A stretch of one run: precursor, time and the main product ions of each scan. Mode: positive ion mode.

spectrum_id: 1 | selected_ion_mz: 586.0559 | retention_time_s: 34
Product m/z,rel. int.
558.0164,100
586.0492,34
455.9913,20
559.0292,18
475.9892,17
413.9829,8
495.9938,8
557.9043,7
268.9943,6
309.9557,5
206.9695,5
393.9703,5
441.0160,5
247.9622,5

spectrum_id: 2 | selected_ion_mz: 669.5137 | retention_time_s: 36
Product m/z,rel. int.
622.0290,100
540.0046,25
623.0363,20
602.0225,16
582.0051,6
477.9905,5
603.0168,5
624.0228,5
457.9828,4
519.9977,4
411.9735,3

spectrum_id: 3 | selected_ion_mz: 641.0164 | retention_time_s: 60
Product m/z,rel. int.
602.0222,100
603.0361,14
582.0211,12
562.0100,9
540.0028,8
393.9757,6
637.9893,6
581.9756,6
538.0029,5
247.9366,4
583.0212,4
604.0317,4
476.0081,4
601.9625,4
344.2136,3
566.1760,3

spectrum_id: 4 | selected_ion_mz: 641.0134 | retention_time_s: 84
Product m/z,rel. int.
602.0205,100
603.0212,15
517.9973,8
582.0157,8
601.9572,8
455.9839,7
520.0055,7
521.9968,6
619.9807,6
337.2031,5
599.9492,5
371.9659,5
123.9974,4
583.0327,4
637.9737,4
540.0032,4
562.0107,4
604.0267,4
357.2322,4
597.9307,3
247.9334,3
498.0162,3

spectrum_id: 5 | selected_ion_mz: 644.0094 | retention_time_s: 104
Product m/z,rel. int.
602.0228,100
644.0075,28
582.0140,12
603.0299,11
540.0194,9
639.9664,8
373.9612,7
619.9671,7
522.0063,6
501.9945,6
562.0034,6
339.2486,6
601.9481,5
209.0819,5
393.9696,5
519.0027,5
270.9742,5
311.9503,5
321.2085,5
371.9640,5
518.0069,5

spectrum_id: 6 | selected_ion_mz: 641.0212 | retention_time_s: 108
Product m/z,rel. int.
602.0235,100
518.0042,12
582.0129,11
603.0287,10
540.0034,9
637.9711,9
562.0048,7
604.0275,6
125.9926,5
455.9932,5
248.9824,5
522.0015,5
538.0180,5
339.2257,4
373.9573,4
337.1958,3
246.0030,3
602.9766,3
619.9811,3
601.9010,3
310.9353,3
456.9658,3
563.0456,3
542.9993,3

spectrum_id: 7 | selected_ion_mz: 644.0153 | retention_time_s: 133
Product m/z,rel. int.
602.0233,100
603.0238,29
644.0139,29
582.0160,13
540.0043,12
538.0168,9
339.2207,9
518.0042,8
455.9880,7
641.0097,6
288.9593,6
454.0005,5
617.9651,5

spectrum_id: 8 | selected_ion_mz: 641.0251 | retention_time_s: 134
Product m/z,rel. int.
602.0248,100
582.0162,13
539.9999,10
455.9922,7
603.0250,7
538.0060,6
637.9826,4
542.0133,4
339.2164,4
517.9912,4
562.0071,4
456.9934,3
478.0036,3
357.2409,3
435.9709,3

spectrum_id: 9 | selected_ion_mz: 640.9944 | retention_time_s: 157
Product m/z,rel. int.
602.0241,100
603.0313,16
582.0214,16
562.0041,9
455.9900,8
637.9683,8
542.0027,7
287.9495,6
604.0254,5
640.9957,5
268.9988,5
583.0375,5
339.2209,4
583.0003,4
601.8914,4
599.9667,4
311.9467,4
441.9085,4

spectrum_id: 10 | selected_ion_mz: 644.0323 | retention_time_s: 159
Product m/z,rel. int.
602.0273,100
582.0123,20
603.0278,15
562.0090,12
339.2148,9
639.9631,9
640.9742,7
518.9980,7
435.9800,7
274.9359,7
637.9791,6
453.9832,6
518.0087,6
540.0111,6
622.0427,6
333.9522,5
576.9492,5
321.2150,5
501.9907,5
112.0004,5

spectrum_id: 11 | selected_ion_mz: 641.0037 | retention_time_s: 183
Product m/z,rel. int.
602.0244,100
582.0097,14
603.0292,13
518.0044,11
455.9918,7
539.9968,6
339.2143,6
637.9686,5
540.0293,5
619.9626,5
542.0061,4
334.9354,4
599.9719,4
561.9902,4
597.9489,4
393.9139,4

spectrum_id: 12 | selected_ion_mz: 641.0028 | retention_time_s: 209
Product m/z,rel. int.
602.0269,100
582.0258,11
603.0375,9
248.9810,9
518.0088,8
393.9713,8
599.9670,7
603.0126,7
479.9855,6
339.2137,6
287.9513,6
562.0176,6
274.9298,6
457.9780,6
177.0955,5
337.2058,5
321.0121,5
415.9651,5

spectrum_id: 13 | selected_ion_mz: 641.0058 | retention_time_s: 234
Product m/z,rel. int.
602.0262,100
518.0046,13
562.0252,11
603.0178,10
581.9778,7
582.0321,7
257.9250,6
171.9556,6
320.2106,5
453.9978,5
538.0001,5
354.2395,5
539.9525,5

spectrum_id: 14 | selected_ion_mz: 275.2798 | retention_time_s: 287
Product m/z,rel. int.
256.2628,100
275.2779,94
106.0883,31
257.2673,28
102.0922,23
230.2499,18
201.9215,15
88.0785,12
203.9449,7
84.9606,7
258.2622,6
231.2183,6

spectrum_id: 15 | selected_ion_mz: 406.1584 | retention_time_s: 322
Product m/z,rel. int.
105.0719,100
339.2232,65
121.0655,38
122.0736,17
91.0553,16
319.1992,15
106.0713,15
111.0460,13
121.9599,13
321.2224,12
119.0474,10
337.1957,10
103.0548,9
156.0992,9
129.0559,9
125.0722,9
258.9069,9
322.2093,9

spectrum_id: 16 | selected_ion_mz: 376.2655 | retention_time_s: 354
Product m/z,rel. int.
292.2017,100
302.1901,92
293.1959,64
209.1265,59
208.1451,35
275.1718,33
303.1875,29
218.1279,22
313.2029,18
295.1992,17
219.1331,16
219.1062,16
210.1191,15
331.2196,14
358.2457,13
294.1928,13
276.1763,12
274.1898,12
127.0627,11
131.9701,11
337.2040,11
348.2692,11
93.0652,11
127.0360,10
359.1400,10

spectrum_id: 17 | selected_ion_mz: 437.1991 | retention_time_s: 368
Product m/z,rel. int.
437.1926,100
339.2216,27
331.1795,7
275.0803,7
337.2053,7
423.8826,5

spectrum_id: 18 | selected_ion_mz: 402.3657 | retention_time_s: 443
Product m/z,rel. int.
283.2631,100
117.9595,26
148.9611,24
115.9619,23
284.2720,19
373.9630,19
393.9702,17
247.9287,16
131.9733,14
116.9768,14
339.2216,13
133.9737,11
149.9836,11
309.9536,10
269.9398,10
395.9637,9
254.9291,9
374.9389,9
321.2121,8
119.9542,8
103.0045,8
349.9675,7
394.9818,7
248.9113,7
240.9488,6
123.0821,6
150.9550,6
397.9555,6
298.9713,6
351.9594,6
246.9234,6
371.9780,6
296.2976,6
132.9601,6
126.9631,5
255.1233,5

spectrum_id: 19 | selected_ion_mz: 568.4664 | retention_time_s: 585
Product m/z,rel. int.
368.3533,100
311.2957,30
369.3512,21
123.1200,11
79.0554,7
308.2069,6
312.3077,6
450.4286,6
319.7743,6
269.8564,5
370.3602,5
335.1755,5

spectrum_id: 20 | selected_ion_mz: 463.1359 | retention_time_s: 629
Product m/z,rel. int.
225.0423,100
299.0619,91
223.0640,44
300.0597,26
207.0318,20
281.0516,19
226.0409,15
285.0121,13
283.0341,12
167.0564,12
227.0366,10
224.0635,10
301.0596,10
184.9487,9
265.0239,6
282.0565,6
208.0358,6
284.0290,4
355.0727,4
209.0294,3
297.0843,3
286.0107,3
228.0374,3
190.9958,3
169.0309,2
266.9992,2
313.2052,2
149.0459,2
313.2675,2
302.0610,2

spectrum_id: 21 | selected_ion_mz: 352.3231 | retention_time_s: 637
Product m/z,rel. int.
95.0872,100
109.1011,58
135.1178,47
335.2938,43
153.1295,42
121.1023,39
107.0868,33
123.1165,30
119.0848,20
141.1308,20
131.0860,19
91.0542,18
181.1573,17
307.2982,16
161.1288,16
209.1918,16
105.0715,16
96.0891,16
175.1477,15
299.2731,15
169.1594,14
93.0712,14
317.2794,14
173.1327,14
81.0749,13
133.1025,12
163.1424,12
159.1164,12
318.2846,12
225.1819,11
183.1401,11
137.0975,10
125.0972,10
336.3029,10
289.2886,10
187.1469,9

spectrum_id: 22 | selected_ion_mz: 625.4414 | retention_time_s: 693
Product m/z,rel. int.
622.0290,100
623.0320,33
540.0063,13
477.9893,6
558.0173,5
393.9688,4
455.9875,4
541.0085,3
475.9960,3
413.9775,2

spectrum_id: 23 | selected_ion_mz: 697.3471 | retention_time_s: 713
Product m/z,rel. int.
659.2870,100
581.2417,37
660.2844,18
637.2999,14
525.1796,12
582.2449,12
638.3119,6
393.0928,5
147.1196,5
337.0261,4
582.2072,3
147.0792,3
660.2261,3
391.1666,3
583.2297,2
184.0813,2

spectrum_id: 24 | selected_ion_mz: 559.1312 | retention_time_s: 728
Product m/z,rel. int.
559.1324,100
174.9867,7
235.0916,7
323.2263,7
225.0673,6
223.0728,6
301.0666,6
285.0020,5

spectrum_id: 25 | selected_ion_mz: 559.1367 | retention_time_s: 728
Product m/z,rel. int.
559.1309,100
301.0561,6
287.0109,5
357.0694,5
226.0416,4
227.0443,4
300.0594,4
225.0632,3
223.0594,3
341.2376,3
266.9888,3
302.0552,3
295.1249,2
225.0395,2
355.0723,2
358.0633,2
356.0620,2
373.0976,2
235.0253,2
370.7866,2

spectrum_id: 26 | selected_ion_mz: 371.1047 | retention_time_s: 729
Product m/z,rel. int.
285.0105,100
266.9992,52
299.0606,43
268.9789,42
286.0086,25
283.0271,21
167.0562,13
281.0517,12
225.0448,11
300.0607,11
270.9739,9
287.0070,8
169.0390,8
149.0424,7
268.0027,7
269.9783,7
250.9716,6
301.0753,6
303.0235,6
133.0126,4
284.9608,4
302.0578,4
151.0247,3
282.0512,3
288.0141,3
207.0371,3
265.0112,2

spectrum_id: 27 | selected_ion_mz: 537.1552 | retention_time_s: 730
Product m/z,rel. int.
285.0115,100
299.0634,81
355.0714,81
225.0434,72
223.0636,49
356.0744,33
286.0092,32
266.9998,28
300.0616,19
357.0721,15
281.0526,15
224.0665,15
303.0235,14
167.0564,14
226.0444,13
207.0326,13
287.0108,13
227.0238,11
301.0636,10
359.0307,9
227.0417,8
371.1042,7
268.9853,7
149.0431,6
268.0028,5
373.0854,4
358.0697,4
283.0358,4
339.0406,4
189.0072,4
372.1008,3
344.9827,3
298.0917,3
282.0539,3
186.9476,3
208.0296,3

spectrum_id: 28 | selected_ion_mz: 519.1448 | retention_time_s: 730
Product m/z,rel. int.
299.0637,100
167.0579,51
281.0498,41
344.9788,25
283.0312,24
300.0644,23
149.0460,15
239.0963,12
359.0252,12
345.9713,10
225.0385,10
301.0524,9
326.9765,7
162.9077,7
346.9750,6
168.0616,6
425.3777,6
205.0435,6
185.0148,5
282.0554,5
341.0251,5
107.0886,5
240.0970,5
193.0104,5

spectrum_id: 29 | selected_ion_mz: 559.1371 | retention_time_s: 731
Product m/z,rel. int.
559.1306,100
225.0421,6
287.0060,6
357.0688,6
227.0399,6
223.0636,5
301.0585,4
356.0667,3
358.0641,2
299.0625,2
285.0081,2
300.0625,2
286.0105,2
226.0452,2
302.0594,2
288.0079,2
266.9994,1
224.0668,1
228.0365,1
359.0659,1
268.9898,1
282.0565,1
268.0057,1
283.0623,1
289.0134,1
371.1678,1
285.0561,1
372.1125,1
270.9742,1
358.9887,1
189.0007,1
359.0254,1
209.0203,1
281.0525,1
263.8884,1
360.0486,1

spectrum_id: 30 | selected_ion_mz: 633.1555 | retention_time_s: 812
Product m/z,rel. int.
633.1525,100
357.0720,9
301.0572,9
356.0662,8
225.0448,8
299.0665,6
287.0071,6
300.0653,5
167.0547,4
285.0063,4
224.0609,4
361.0255,4
355.0746,3
360.0326,3
359.0353,3

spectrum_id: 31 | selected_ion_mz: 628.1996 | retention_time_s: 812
Product m/z,rel. int.
355.0680,100
223.0634,61
299.0630,55
285.0106,41
225.0443,33
359.0274,22
356.0691,20
281.0509,16
357.0703,12
371.1061,12
286.0078,11
300.0619,11
266.9977,10
224.0663,9
226.0437,8
341.0158,7
207.0347,7
297.0821,7
429.0839,7
287.0096,6
167.0532,6
149.0433,6
227.0459,5
301.0626,5
373.0721,4
430.0941,4
361.0287,4
360.0310,4
626.0668,4
237.1100,3
626.0214,3
268.9732,3
267.1210,3
283.0415,3
343.0038,3
357.8718,3

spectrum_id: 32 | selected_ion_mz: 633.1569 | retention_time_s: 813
Product m/z,rel. int.
633.1494,100
285.0094,6
357.0678,6
358.0698,5
223.0633,5
225.0504,5
356.0742,4
301.0617,4
299.0650,4
355.0732,4
361.0221,3
287.0054,3
286.0110,3
283.0516,2
359.0633,2
227.0380,2
224.0629,2
226.0426,2
284.0501,2
300.0648,2
288.0092,2
360.0334,2
266.9944,1
302.0624,1
226.0733,1
432.0753,1
268.9970,1
267.9820,1
303.0562,1
362.0379,1
372.1073,1
83.0874,1
343.0066,1
359.0239,1
373.1004,1
175.1051,1

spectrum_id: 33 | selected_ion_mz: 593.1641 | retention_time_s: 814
Product m/z,rel. int.
285.0086,100
355.0707,70
299.0612,53
239.0969,43
286.0101,24
267.0026,24
167.0547,24
356.0747,22
357.0704,19
344.9759,17
418.9947,17
300.0648,16
149.0464,16
287.0084,15
281.0521,14
303.0210,14
221.0810,11
150.0458,9
240.0929,8
400.9784,8
401.9790,8
301.0605,8
373.0818,7
288.0013,6
225.0455,6
241.0908,5
283.0318,5
420.9856,5
304.0184,5
310.3002,5
147.0654,4
284.0311,4
267.9982,4
223.0659,4
300.0162,4
268.9924,4

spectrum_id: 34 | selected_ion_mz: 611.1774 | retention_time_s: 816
Product m/z,rel. int.
355.0688,100
285.0094,75
223.0637,49
225.0425,39
356.0705,34
359.0283,29
299.0622,28
266.9991,21
357.0713,12
360.0280,11
281.0522,11
286.0091,11
226.0430,9
373.0834,9
167.0551,9
224.0643,9
300.0635,8
341.0230,8
371.1016,8
287.0041,8
207.0317,7
268.0023,6
301.0568,6
361.0262,5
149.0451,5
303.0179,4
305.0162,4
372.1061,4
358.0635,4
343.0247,3
297.0789,3
429.0843,3
374.0759,3
420.9932,3
304.0153,3
339.0413,3

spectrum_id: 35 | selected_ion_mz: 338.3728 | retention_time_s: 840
Product m/z,rel. int.
135.1177,100
107.0863,79
95.0869,78
121.1022,73
114.0922,69
97.1018,62
149.1332,61
97.0655,61
111.0811,56
109.1013,56
100.0767,55
93.0708,45
296.3300,39
125.0967,38
303.3034,31
111.1180,31
139.1111,29
163.1484,28
128.1071,28
177.1633,26
321.3170,24
142.1231,22
123.1161,19
153.1268,19
191.1791,18
136.1179,15
91.0550,15
83.0864,15
100.1129,14
137.1337,14
233.2239,13
181.1604,13
251.2368,12
170.1515,12
81.0722,12
212.2010,11

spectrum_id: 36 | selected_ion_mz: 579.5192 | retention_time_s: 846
Product m/z,rel. int.
226.1798,100
198.1897,16
208.1736,15
180.1751,14
227.1860,14
336.3311,13
301.2851,12
319.3014,8
244.1863,6
96.0919,6
181.1581,6
149.1275,6
165.0863,5
337.3276,5
283.1291,5
296.3363,5
249.9180,5

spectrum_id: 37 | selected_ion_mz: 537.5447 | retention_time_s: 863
Product m/z,rel. int.
282.2784,100
283.2837,21
281.2958,19
283.2590,13
299.3108,13
256.2650,11
284.2907,9
184.8889,4
311.2999,4
282.2268,3
312.2149,3
81.0734,3
497.2730,3
307.1928,3

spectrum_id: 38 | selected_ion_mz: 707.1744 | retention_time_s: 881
Product m/z,rel. int.
707.1699,100
184.0737,18
134.9819,14
356.0703,14
575.4980,11
597.4897,10
359.0306,9
299.0654,9
495.2701,8
224.0650,8
95.0749,8
357.0663,7
223.0658,6
361.0312,6
225.0484,5
269.1318,5
373.1014,5
607.3978,5
431.0757,4
226.0419,4
363.0266,4
705.4673,4
372.1025,4
664.4619,4
551.3383,4
663.4541,4
286.0120,4
453.2212,3
374.0951,3
189.1638,3
293.1526,3
333.1689,3
268.9808,3
471.2899,3

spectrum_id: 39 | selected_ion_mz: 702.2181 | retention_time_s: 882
Product m/z,rel. int.
355.0700,100
223.0645,65
359.0294,59
356.0721,49
225.0406,40
299.0650,33
285.0101,28
184.0738,23
357.0663,21
429.0905,17
360.0271,15
167.0544,15
372.1051,14
371.0943,14
341.0213,13
267.0000,13
300.0607,12
297.0850,12
281.0479,12
149.0474,11
373.0758,10
286.0056,9
224.0658,9
361.0268,8
301.0565,8
227.0191,7
343.0128,6
418.9827,5
430.0875,5
445.1284,5
283.0490,5
367.1721,4
415.0259,4
432.0937,4
342.0201,4
86.0994,4

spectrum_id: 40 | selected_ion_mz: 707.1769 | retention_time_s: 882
Product m/z,rel. int.
707.1683,100
357.0676,9
355.0692,7
299.0617,7
361.0218,6
300.0625,5
184.0701,5
356.0664,4
597.4901,4
225.0477,4
301.0627,4
360.0286,4
285.0083,3
359.0240,3
224.0618,3
358.0698,3
223.0619,3
286.0121,3
226.0464,2
431.0879,2
287.0107,2
359.0574,2
371.0980,2
598.4811,2
302.0625,2
373.0942,2
362.0268,2
575.5038,1
281.0497,1
288.0045,1
551.3287,1
343.0211,1
663.4510,1
429.0855,1
239.2408,1
495.2657,1

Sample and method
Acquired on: maXis
Study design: Benchmark dataset of defined mixtures of four extracts (NIST human serum, two human fecal samples, tomato seedling) at different ratios, run in triplicate. Three chromatographic conditions were run on a qTOF to test ordination methods.
Run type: blank
Title: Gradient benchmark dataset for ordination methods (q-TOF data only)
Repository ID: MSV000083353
